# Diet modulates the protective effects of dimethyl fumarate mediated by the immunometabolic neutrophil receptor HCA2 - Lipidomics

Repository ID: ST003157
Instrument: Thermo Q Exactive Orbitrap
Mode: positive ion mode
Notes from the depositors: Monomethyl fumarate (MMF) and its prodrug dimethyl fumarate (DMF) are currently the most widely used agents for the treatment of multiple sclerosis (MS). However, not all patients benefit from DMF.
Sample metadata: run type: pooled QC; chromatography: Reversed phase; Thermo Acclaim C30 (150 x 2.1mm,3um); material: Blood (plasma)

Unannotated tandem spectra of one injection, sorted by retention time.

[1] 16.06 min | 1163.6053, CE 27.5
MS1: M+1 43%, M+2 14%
{m=91.9531 h=49 / m=137.1174 h=12 / m=223.9822 h=12 / m=634.1263 h=14 / m=640.5992 h=92 / m=688.4324 h=18 / m=764.5969 h=100 / m=823.6616 h=62 / m=1004.3017 h=16 / m=1037.0240 h=15}

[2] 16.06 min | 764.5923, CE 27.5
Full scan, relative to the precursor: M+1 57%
{m=91.9493 h=60 / m=91.9542 h=29 / m=129.8273 h=25 / m=175.9236 h=27 / m=184.0739 h=28 / m=212.7533 h=25 / m=448.1979 h=27 / m=640.5955 h=100}

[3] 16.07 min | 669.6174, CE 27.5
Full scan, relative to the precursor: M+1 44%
{m=57.0340 h=46 / m=57.0703 h=100 / m=71.0860 h=82 / m=85.1014 h=50 / m=91.9506 h=96}

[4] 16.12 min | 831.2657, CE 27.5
{m=91.0578 h=6 / m=91.9489 h=6 / m=167.0557 h=7 / m=184.0739 h=100 / m=225.0435 h=14 / m=239.0964 h=15 / m=240.0956 h=4 / m=241.0912 h=4 / m=299.0623 h=8}

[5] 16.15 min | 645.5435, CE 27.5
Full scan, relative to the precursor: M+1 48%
{m=60.4809 h=15 / m=62.4545 h=11 / m=91.9507 h=48 / m=118.7520 h=15 / m=130.4953 h=13 / m=139.8113 h=13 / m=195.5021 h=15 / m=321.5612 h=15 / m=379.1433 h=14 / m=645.5422 h=100}

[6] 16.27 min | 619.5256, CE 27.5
{m=91.9479 h=4 / m=91.9532 h=8 / m=250.2543 h=7 / m=251.2576 h=5 / m=252.2690 h=14 / m=253.2732 h=9 / m=264.2693 h=100 / m=265.2726 h=84 / m=282.2800 h=18 / m=283.2834 h=15 / m=619.5295 h=27}

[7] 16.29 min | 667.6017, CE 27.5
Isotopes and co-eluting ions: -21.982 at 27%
{m=76.1006 h=33 / m=91.9511 h=100 / m=343.8073 h=35 / m=566.1317 h=38}

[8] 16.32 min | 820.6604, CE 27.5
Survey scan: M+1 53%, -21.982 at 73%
{m=83.1037 h=1 / m=86.9635 h=1 / m=90.0975 h=1 / m=91.9475 h=2 / m=91.9539 h=3 / m=184.0748 h=4 / m=288.1045 h=1 / m=288.9261 h=1 / m=640.6083 h=1 / m=779.6884 h=1 / m=792.1055 h=1 / m=820.6661 h=100}

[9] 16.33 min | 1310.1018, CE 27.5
{m=91.9520 h=100 / m=462.3688 h=29 / m=661.5353 h=85 / m=662.5373 h=95 / m=671.5547 h=96 / m=672.5612 h=65 / m=708.8135 h=28 / m=723.9587 h=27 / m=831.1467 h=27}

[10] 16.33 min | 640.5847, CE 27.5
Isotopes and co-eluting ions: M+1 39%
{m=57.0703 h=58 / m=69.0705 h=48 / m=91.9493 h=100 / m=118.8952 h=44 / m=128.9302 h=53 / m=183.1729 h=47 / m=198.0038 h=42 / m=249.8273 h=58 / m=287.3550 h=52 / m=356.0344 h=43}

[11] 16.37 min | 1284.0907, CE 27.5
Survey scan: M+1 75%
{m=91.9511 h=25 / m=411.3423 h=6 / m=439.3799 h=20 / m=461.3628 h=27 / m=645.5427 h=50 / m=661.5388 h=100 / m=1165.9369 h=5}

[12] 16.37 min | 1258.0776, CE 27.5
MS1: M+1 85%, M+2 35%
{m=91.9519 h=54 / m=116.9968 h=14 / m=282.8123 h=14 / m=297.8553 h=14 / m=333.1996 h=15 / m=333.3310 h=13 / m=439.3802 h=36 / m=461.3596 h=33 / m=619.5234 h=23 / m=661.5353 h=100}
